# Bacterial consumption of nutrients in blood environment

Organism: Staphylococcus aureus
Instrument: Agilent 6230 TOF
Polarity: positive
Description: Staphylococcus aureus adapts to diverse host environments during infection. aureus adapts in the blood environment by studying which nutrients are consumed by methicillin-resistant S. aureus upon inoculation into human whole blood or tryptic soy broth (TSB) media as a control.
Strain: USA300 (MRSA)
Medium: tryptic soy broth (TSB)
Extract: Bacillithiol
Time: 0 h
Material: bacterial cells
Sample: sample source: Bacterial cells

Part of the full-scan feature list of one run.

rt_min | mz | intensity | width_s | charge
14.05 | 281.249 | 1.1e4 | 15 | -
14.05 | 277.146 | 1.1e4 | 7 | -
14.05 | 280.257 | 7.5e3 | 24 | -
14.06 | 254.237 | 2.3e4 | 17 | -
14.06 | 461.293 | 1.1e4 | 31 | -
14.06 | 238.108 | 1.0e4 | 21 | -
14.06 | 104.061 | 9.8e3 | 97 | -
14.06 | 228.198 | 8.5e3 | 108 | -
14.08 | 251.124 | 2.5e4 | 69 | -
14.08 | 170.074 | 1.1e4 | 23 | -
14.08 | 307.143 | 1.0e4 | 31 | -
14.08 | 216.078 | 9.5e3 | 15 | -
14.08 | 150.022 | 7.9e3 | 19 | -
14.08 | 291.120 | 7.3e3 | 23 | -
14.10 | 302.967 | 1.1e4 | 76 | -
14.11 | 271.113 | 2.1e4 | 56 | -
14.13 | 76.038 | 1.5e4 | 22 | -
14.15 | 223.097 | 1.8e4 | 8 | -
14.15 | 280.177 | 9.2e3 | 9 | -
14.16 | 295.207 | 1.9e4 | 8 | -
14.16 | 196.089 | 1.1e4 | 15 | -
14.16 | 272.094 | 8.4e3 | 26 | -
14.16 | 335.187 | 7.1e3 | 7 | -
14.18 | 283.109 | 1.1e4 | 93 | -
14.18 | 273.167 | 8.2e3 | 130 | -
14.20 | 263.093 | 1.7e4 | 58 | -
14.20 | 233.079 | 1.3e4 | 5 | -
14.20 | 142.075 | 8.2e3 | 26 | -
14.21 | 171.089 | 1.7e4 | 101 | -
14.21 | 218.154 | 7.1e3 | 11 | -
14.23 | 281.165 | 1.4e4 | 65 | -
14.23 | 351.186 | 9.8e3 | 57 | -
14.23 | 177.085 | 9.7e3 | 10 | -
14.25 | 235.120 | 1.9e4 | 17 | -
14.25 | 277.149 | 1.1e4 | 7 | -
14.25 | 200.019 | 1.0e4 | 13 | -
14.26 | 322.193 | 2.1e4 | 20 | -
14.26 | 309.150 | 1.2e4 | 31 | -
14.26 | 323.176 | 8.4e3 | 6 | -
14.26 | 381.217 | 8.0e3 | 40 | -
14.28 | 302.971 | 9.6e3 | 11 | -
14.28 | 254.112 | 7.6e3 | 11 | -
14.28 | 293.247 | 7.1e3 | 10 | -
14.30 | 223.093 | 1.8e4 | 24 | -
14.30 | 222.117 | 1.1e4 | 83 | -
14.30 | 213.103 | 1.0e4 | 69 | -
14.31 | 399.246 | 8.5e3 | 19 | -
14.31 | 240.131 | 7.7e3 | 23 | -
14.31 | 398.234 | 7.6e3 | 29 | -
14.33 | 205.060 | 1.4e4 | 64 | -
14.33 | 247.191 | 1.1e4 | 31 | -
14.33 | 232.108 | 1.0e4 | 13 | -
14.33 | 189.062 | 7.2e3 | 35 | -
14.35 | 188.057 | 1.2e4 | 69 | -
14.35 | 257.133 | 9.5e3 | 15 | -
14.35 | 276.082 | 8.3e3 | 22 | -
14.36 | 365.174 | 1.3e4 | 124 | -
14.38 | 297.279 | 1.2e4 | 25 | -
14.38 | 280.175 | 9.7e3 | 12 | -
14.41 | 293.149 | 2.4e4 | 35 | -
14.41 | 252.222 | 1.7e4 | 23 | -
14.41 | 236.077 | 9.1e3 | 7 | -
14.41 | 177.080 | 9.0e3 | 12 | -
14.43 | 263.090 | 1.6e4 | 13 | -
14.45 | 182.112 | 1.4e4 | 76 | -
14.45 | 225.208 | 1.2e4 | 22 | -
14.46 | 315.029 | 9.5e3 | 84 | -
14.46 | 218.154 | 7.6e3 | 16 | -
14.48 | 307.259 | 8.8e3 | 8 | -
14.50 | 263.096 | 1.4e4 | 6 | -
14.51 | 80.046 | 2.9e4 | 10 | -
14.51 | 295.262 | 2.8e4 | 32 | -
14.51 | 327.148 | 9.0e3 | 35 | -
14.51 | 224.015 | 8.6e3 | 26 | -
14.53 | 279.150 | 1.6e4 | 22 | -
14.53 | 317.127 | 1.2e4 | 40 | -
14.53 | 196.087 | 1.1e4 | 16 | -
14.53 | 309.147 | 1.1e4 | 19 | -
14.55 | 262.099 | 1.1e4 | 6 | -
14.55 | 238.116 | 1.0e4 | 18 | -
14.55 | 219.057 | 7.1e3 | 7 | -
14.56 | 71.510 | 1.1e4 | 53 | -
14.58 | 520.341 | 7.3e3 | 19 | -
14.60 | 323.180 | 1.0e4 | 6 | -
14.61 | 76.037 | 1.5e4 | 20 | -
14.61 | 198.113 | 1.3e4 | 37 | -
14.61 | 232.109 | 1.1e4 | 9 | -
14.63 | 196.090 | 1.2e4 | 45 | -
14.65 | 249.109 | 1.9e4 | 94 | -
14.65 | 399.262 | 8.8e3 | 26 | -
14.65 | 160.076 | 7.5e3 | 26 | -
14.66 | 235.122 | 2.0e4 | 41 | -
14.66 | 248.091 | 1.1e4 | 13 | -
14.66 | 351.180 | 9.3e3 | 13 | -
14.66 | 287.094 | 7.7e3 | 34 | -
14.68 | 158.993 | 1.0e4 | 13 | -
14.68 | 172.089 | 7.0e3 | 6 | -
14.70 | 263.169 | 1.3e4 | 54 | -
14.70 | 200.026 | 9.9e3 | 13 | -
14.70 | 291.121 | 7.4e3 | 32 | -
14.71 | 132.068 | 1.1e4 | 20 | -
14.71 | 191.063 | 9.6e3 | 17 | -
14.73 | 293.152 | 2.2e4 | 16 | -
14.73 | 257.134 | 9.0e3 | 9 | -
14.75 | 178.124 | 3.4e4 | 161 | -
14.76 | 246.068 | 1.7e4 | 49 | -
14.76 | 263.167 | 1.3e4 | 13 | -
14.76 | 351.183 | 1.0e4 | 33 | -
14.76 | 232.105 | 9.7e3 | 7 | -
14.76 | 236.091 | 8.5e3 | 9 | -
14.78 | 279.153 | 1.7e4 | 52 | -
14.78 | 233.084 | 1.2e4 | 4 | -
14.80 | 177.082 | 1.0e4 | 45 | -
14.80 | 192.070 | 8.5e3 | 9 | -
14.81 | 80.046 | 3.1e4 | 12 | -
14.83 | 84.995 | 1.5e4 | 21 | -
14.83 | 270.116 | 1.1e4 | 15 | -
14.83 | 323.180 | 8.7e3 | 7 | -
14.83 | 273.092 | 8.7e3 | 18 | -
14.83 | 142.079 | 7.9e3 | 18 | -
14.85 | 191.066 | 9.9e3 | 49 | -
14.86 | 277.144 | 1.1e4 | 23 | -
14.86 | 285.101 | 1.0e4 | 22 | -
14.88 | 293.147 | 2.4e4 | 13 | -
14.88 | 171.089 | 1.7e4 | 52 | -
14.88 | 317.124 | 1.2e4 | 12 | -
14.88 | 216.074 | 9.5e3 | 8 | -
14.90 | 92.066 | 1.8e4 | 222 | -
14.90 | 264.214 | 9.2e3 | 9 | -
14.90 | 236.080 | 9.0e3 | 20 | -
14.90 | 272.092 | 8.8e3 | 24 | -
14.90 | 339.185 | 7.2e3 | 7 | -
14.91 | 115.081 | 9.6e3 | 15 | -
14.91 | 182.993 | 8.4e3 | 39 | -
14.91 | 335.190 | 7.2e3 | 26 | -
14.93 | 213.147 | 1.2e4 | 98 | -
14.93 | 315.027 | 8.6e3 | 13 | -
14.95 | 365.176 | 1.3e4 | 6 | -
14.95 | 257.131 | 9.6e3 | 63 | -
14.95 | 327.148 | 8.7e3 | 7 | -
14.95 | 218.154 | 7.8e3 | 19 | -
14.96 | 263.171 | 1.2e4 | 8 | -
14.96 | 280.175 | 9.6e3 | 22 | -
14.96 | 254.109 | 7.1e3 | 10 | -
14.98 | 223.095 | 1.7e4 | 9 | -
14.98 | 213.104 | 1.2e4 | 60 | -
15.00 | 295.155 | 3.4e4 | 145 | 1
15.00 | 251.125 | 2.5e4 | 74 | -
15.00 | 248.094 | 1.1e4 | 21 | -
15.00 | 381.213 | 7.9e3 | 23 | -
15.01 | 233.085 | 1.3e4 | 17 | -
15.01 | 283.111 | 1.1e4 | 33 | -
15.03 | 265.178 | 1.4e4 | 111 | -
15.05 | 241.104 | 3.1e4 | 41 | -
15.05 | 210.103 | 1.8e4 | 21 | -
15.05 | 188.059 | 1.1e4 | 8 | -
15.05 | 170.079 | 1.1e4 | 7 | -
15.06 | 305.145 | 7.2e3 | 7 | -
15.08 | 238.115 | 1.2e4 | 10 | -
15.08 | 262.096 | 1.1e4 | 24 | -
15.08 | 276.082 | 8.7e3 | 39 | -
15.08 | 172.086 | 7.6e3 | 24 | -
15.10 | 309.148 | 1.2e4 | 26 | -
15.10 | 263.168 | 1.2e4 | 27 | -
15.10 | 283.284 | 7.2e3 | 38 | -
15.11 | 380.341 | 7.3e3 | 50 | -
15.13 | 277.152 | 1.0e4 | 11 | -
15.13 | 115.081 | 9.3e3 | 9 | -
15.13 | 273.089 | 7.5e3 | 13 | -
15.15 | 249.184 | 1.5e4 | 95 | -
15.15 | 198.111 | 1.3e4 | 17 | -
15.15 | 232.107 | 1.1e4 | 39 | -
15.15 | 307.146 | 1.0e4 | 20 | -
15.15 | 236.089 | 8.3e3 | 10 | -
15.15 | 325.169 | 7.2e3 | 42 | -
15.20 | 210.099 | 1.6e4 | 11 | -
15.21 | 228.097 | 2.2e4 | 8 | -
15.21 | 270.115 | 1.1e4 | 29 | -
15.21 | 170.075 | 1.1e4 | 15 | -
15.23 | 293.151 | 2.3e4 | 41 | -
15.23 | 246.124 | 1.1e4 | 49 | -
15.23 | 226.180 | 7.6e3 | 29 | -
15.25 | 311.154 | 2.3e4 | 139 | -
15.25 | 252.990 | 1.3e4 | 26 | -
15.25 | 248.091 | 1.1e4 | 11 | -
15.25 | 291.118 | 7.1e3 | 7 | -
15.26 | 295.204 | 2.2e4 | 78 | -
15.26 | 200.020 | 1.2e4 | 10 | -
15.28 | 309.148 | 1.1e4 | 25 | -
15.28 | 158.991 | 1.0e4 | 14 | -
15.28 | 327.149 | 9.5e3 | 31 | -
15.28 | 250.110 | 8.7e3 | 11 | -
15.28 | 272.092 | 8.5e3 | 5 | -
15.28 | 381.216 | 7.9e3 | 161 | -
15.28 | 296.163 | 7.9e3 | 14 | -
15.30 | 237.113 | 3.1e4 | 116 | -
15.31 | 251.122 | 2.3e4 | 16 | -
15.31 | 205.061 | 1.4e4 | 19 | -
15.31 | 196.089 | 1.0e4 | 8 | -
15.31 | 339.190 | 7.5e3 | 7 | -
15.33 | 271.114 | 2.1e4 | 63 | -
15.33 | 251.175 | 1.0e4 | 14 | -
15.33 | 297.164 | 8.8e3 | 15 | -
15.33 | 172.088 | 8.1e3 | 29 | -
15.35 | 383.153 | 2.6e4 | 82 | -
15.35 | 233.087 | 1.3e4 | 18 | -
15.35 | 115.082 | 9.7e3 | 12 | -
15.35 | 351.187 | 9.1e3 | 8 | -
15.35 | 236.141 | 7.0e3 | 19 | -
15.36 | 223.098 | 1.8e4 | 17 | -
15.38 | 278.208 | 1.7e4 | 9 | -
15.38 | 413.236 | 7.3e3 | 9 | -
15.40 | 279.148 | 1.5e4 | 10 | -
15.41 | 76.039 | 1.6e4 | 34 | -
15.41 | 281.167 | 1.4e4 | 29 | -
15.41 | 317.130 | 1.2e4 | 19 | -
15.43 | 413.228 | 9.3e3 | 8 | -
15.43 | 272.098 | 8.0e3 | 10 | -
15.45 | 158.999 | 1.1e4 | 6 | -
15.45 | 307.144 | 9.5e3 | 8 | -
15.45 | 187.194 | 8.5e3 | 9 | -
15.46 | 278.214 | 2.2e4 | 89 | -
15.46 | 196.091 | 1.2e4 | 14 | -
15.48 | 399.247 | 8.2e3 | 17 | -
15.50 | 80.046 | 3.0e4 | 31 | -
15.51 | 283.106 | 9.4e3 | 6 | -
15.53 | 205.058 | 1.3e4 | 11 | -
15.55 | 198.113 | 1.3e4 | 29 | -
15.55 | 279.213 | 7.6e3 | 13 | -
15.55 | 453.215 | 7.4e3 | 147 | -
15.56 | 203.059 | 1.8e4 | 9 | -
15.56 | 84.995 | 1.6e4 | 34 | -
15.56 | 132.103 | 1.4e4 | 85 | -
15.56 | 238.117 | 1.1e4 | 52 | -
15.56 | 191.062 | 1.0e4 | 38 | -
15.56 | 302.966 | 9.4e3 | 7 | -
15.58 | 295.210 | 2.0e4 | 19 | -
15.58 | 222.115 | 1.2e4 | 18 | -
15.58 | 160.076 | 8.6e3 | 36 | -
15.63 | 413.235 | 9.0e3 | 8 | -
15.64 | 204.036 | 7.3e3 | 20 | -
15.66 | 252.992 | 1.7e4 | 25 | -
15.66 | 200.021 | 1.5e4 | 12 | -
15.66 | 205.054 | 1.3e4 | 4 | -
15.66 | 132.067 | 1.3e4 | 34 | -
15.66 | 142.072 | 9.6e3 | 9 | -
15.68 | 210.099 | 1.8e4 | 57 | -
15.68 | 293.040 | 8.0e3 | 8 | -
15.68 | 279.153 | 7.7e3 | 18 | -
15.68 | 67.522 | 7.3e3 | 132 | -
15.69 | 322.192 | 2.0e4 | 83 | -
15.69 | 249.095 | 1.3e4 | 14 | -
15.69 | 283.101 | 1.1e4 | 31 | -
15.69 | 236.088 | 9.4e3 | 23 | -
15.71 | 235.082 | 1.4e4 | 47 | -
15.71 | 262.094 | 1.3e4 | 11 | -
15.71 | 362.978 | 9.6e3 | 56 | -
15.71 | 160.073 | 8.2e3 | 11 | -
15.73 | 315.027 | 1.3e4 | 121 | -
15.73 | 232.102 | 1.3e4 | 18 | -
15.73 | 104.061 | 1.2e4 | 217 | -
15.73 | 192.067 | 1.2e4 | 17 | -
15.73 | 216.076 | 1.1e4 | 59 | -
15.73 | 272.966 | 1.0e4 | 223 | -
15.73 | 177.080 | 9.9e3 | 9 | -
15.73 | 133.559 | 8.4e3 | 139 | -
15.73 | 218.152 | 7.7e3 | 70 | -
15.73 | 524.381 | 7.2e3 | 240 | -
15.73 | 277.181 | 7.2e3 | 19 | -
15.74 | 228.098 | 3.2e4 | 211 | -
15.74 | 310.056 | 1.2e4 | 175 | -
15.74 | 115.080 | 1.1e4 | 9 | -
15.76 | 263.091 | 2.0e4 | 77 | -
15.76 | 172.031 | 1.6e4 | 586 | -
15.76 | 302.970 | 1.3e4 | 102 | -
15.76 | 204.034 | 8.5e3 | 10 | -
15.76 | 209.183 | 8.2e3 | 8 | -
15.76 | 221.560 | 7.6e3 | 113 | -
15.76 | 219.127 | 7.5e3 | 8 | -
15.76 | 145.006 | 7.1e3 | 53 | -
15.78 | 112.552 | 1.9e4 | 154 | -
15.78 | 205.050 | 1.5e4 | 75 | -
15.78 | 272.088 | 1.1e4 | 14 | -
15.79 | 199.022 | 3.5e4 | 10 | -
15.79 | 177.085 | 1.2e4 | 54 | -
15.79 | 303.095 | 1.0e4 | 20 | -
15.79 | 277.096 | 8.5e3 | 39 | -
15.79 | 175.524 | 7.4e3 | 158 | -
15.81 | 246.065 | 2.5e4 | 28 | -
15.81 | 203.062 | 2.3e4 | 333 | -
15.81 | 108.106 | 9.4e3 | 23 | -
15.81 | 172.083 | 9.0e3 | 62 | -
15.81 | 147.006 | 8.5e3 | 28 | -
15.81 | 305.112 | 8.5e3 | 14 | -
15.81 | 208.560 | 8.4e3 | 51 | -
15.81 | 345.015 | 8.4e3 | 79 | -
15.83 | 215.105 | 1.8e4 | 36 | -
15.83 | 246.121 | 1.4e4 | 113 | -
15.83 | 262.090 | 1.4e4 | 27 | -
15.83 | 232.103 | 1.3e4 | 71 | -
15.83 | 222.108 | 1.0e4 | 10 | -
15.83 | 250.103 | 9.4e3 | 17 | -
15.83 | 218.060 | 8.2e3 | 8 | -
15.83 | 291.096 | 8.0e3 | 17 | -
15.84 | 200.016 | 1.8e4 | 9 | -
15.84 | 142.075 | 9.9e3 | 69 | -
15.86 | 188.057 | 1.7e4 | 58 | -
15.86 | 170.071 | 1.3e4 | 49 | -
15.88 | 241.094 | 3.5e4 | 37 | -
15.88 | 113.049 | 1.2e4 | 206 | -
15.89 | 192.069 | 1.1e4 | 12 | -
15.89 | 222.112 | 1.1e4 | 6 | -
15.89 | 276.080 | 9.9e3 | 66 | -
15.91 | 276.998 | 1.0e4 | 35 | -
15.91 | 413.231 | 9.3e3 | 19 | -
15.91 | 209.186 | 9.1e3 | 13 | -
15.91 | 399.245 | 7.6e3 | 9 | -
15.93 | 246.062 | 2.6e4 | 175 | -
15.93 | 115.082 | 1.1e4 | 15 | -
15.94 | 272.092 | 1.1e4 | 29 | -
15.94 | 399.248 | 8.8e3 | 99 | -
15.94 | 204.033 | 8.2e3 | 4 | -
15.94 | 412.966 | 7.2e3 | 43 | -
15.96 | 177.087 | 1.1e4 | 17 | -
15.96 | 287.080 | 8.0e3 | 6 | -
15.98 | 158.998 | 1.3e4 | 9 | -
15.98 | 175.029 | 1.2e4 | 16 | -
15.98 | 303.093 | 1.2e4 | 179 | -
15.99 | 193.085 | 1.9e4 | 16 | -
15.99 | 352.961 | 9.2e3 | 55 | -
16.01 | 322.185 | 1.8e4 | 18 | -
16.01 | 273.077 | 1.1e4 | 35 | -
16.01 | 394.992 | 9.2e3 | 36 | -
16.01 | 204.030 | 8.5e3 | 8 | -
16.03 | 337.054 | 1.4e4 | 15 | -
16.03 | 291.093 | 8.5e3 | 10 | -
16.04 | 159.002 | 1.5e4 | 14 | -
16.04 | 248.084 | 1.4e4 | 35 | -
16.06 | 285.094 | 1.1e4 | 14 | -
16.06 | 189.061 | 7.8e3 | 18 | -
16.08 | 233.112 | 1.3e4 | 13 | -
16.08 | 321.026 | 1.0e4 | 28 | -
16.09 | 362.978 | 9.2e3 | 6 | -
16.09 | 187.192 | 7.7e3 | 11 | -
16.11 | 293.107 | 1.8e4 | 114 | -
16.11 | 279.091 | 1.2e4 | 51 | -
16.11 | 235.164 | 8.2e3 | 24 | -
16.13 | 127.068 | 3.1e4 | 11 | -
16.13 | 191.057 | 7.5e3 | 17 | -
16.14 | 276.994 | 9.7e3 | 13 | -
16.18 | 237.099 | 1.3e4 | 8 | -
16.18 | 219.127 | 7.5e3 | 12 | -
16.18 | 147.003 | 7.5e3 | 48 | -
16.19 | 158.996 | 1.5e4 | 8 | -
16.19 | 413.240 | 7.7e3 | 19 | -
16.21 | 252.991 | 1.1e4 | 67 | -
16.23 | 337.053 | 1.3e4 | 23 | -
16.23 | 222.110 | 1.2e4 | 19 | -
16.24 | 171.069 | 1.2e4 | 17 | -
16.24 | 362.976 | 9.9e3 | 44 | -
16.26 | 295.213 | 1.7e4 | 30 | -
16.28 | 221.111 | 2.7e4 | 17 | -
16.28 | 200.013 | 2.3e4 | 30 | -
16.28 | 321.027 | 9.9e3 | 94 | -
16.28 | 291.093 | 8.9e3 | 9 | -
16.28 | 345.010 | 7.5e3 | 26 | -
16.29 | 223.096 | 1.6e4 | 15 | -
16.29 | 132.105 | 1.5e4 | 35 | -
16.29 | 182.111 | 1.4e4 | 73 | -
16.29 | 285.097 | 1.1e4 | 7 | -
16.29 | 177.083 | 1.1e4 | 18 | -
16.29 | 196.086 | 1.0e4 | 15 | -
16.29 | 249.083 | 9.4e3 | 5 | -
16.31 | 203.060 | 2.0e4 | 8 | -
16.31 | 132.068 | 1.2e4 | 8 | -
16.31 | 235.130 | 8.4e3 | 11 | -
16.31 | 336.323 | 8.0e3 | 210 | -
16.31 | 68.019 | 7.2e3 | 154 | -
16.33 | 520.342 | 7.6e3 | 71 | -
16.34 | 171.074 | 1.2e4 | 9 | -
16.36 | 235.165 | 8.4e3 | 19 | -
16.36 | 413.236 | 8.2e3 | 17 | -
16.38 | 310.059 | 1.0e4 | 15 | -
16.38 | 219.140 | 8.3e3 | 14 | -
16.41 | 270.109 | 1.5e4 | 69 | -
16.41 | 209.186 | 9.7e3 | 22 | -
16.41 | 276.995 | 8.8e3 | 18 | -
16.43 | 277.096 | 8.0e3 | 8 | -
16.44 | 134.084 | 2.4e4 | 16 | -
16.44 | 175.029 | 1.2e4 | 38 | -
16.44 | 252.124 | 8.0e3 | 13 | -
16.44 | 236.088 | 7.5e3 | 8 | -
16.46 | 233.057 | 2.1e4 | 20 | -
16.46 | 178.121 | 9.4e3 | 5 | -
16.48 | 311.148 | 7.8e3 | 10 | -
16.48 | 218.052 | 7.1e3 | 25 | -
16.49 | 200.009 | 2.3e4 | 11 | -
16.49 | 248.085 | 1.3e4 | 5 | -
16.49 | 272.099 | 1.0e4 | 21 | -
16.49 | 276.083 | 8.9e3 | 16 | -
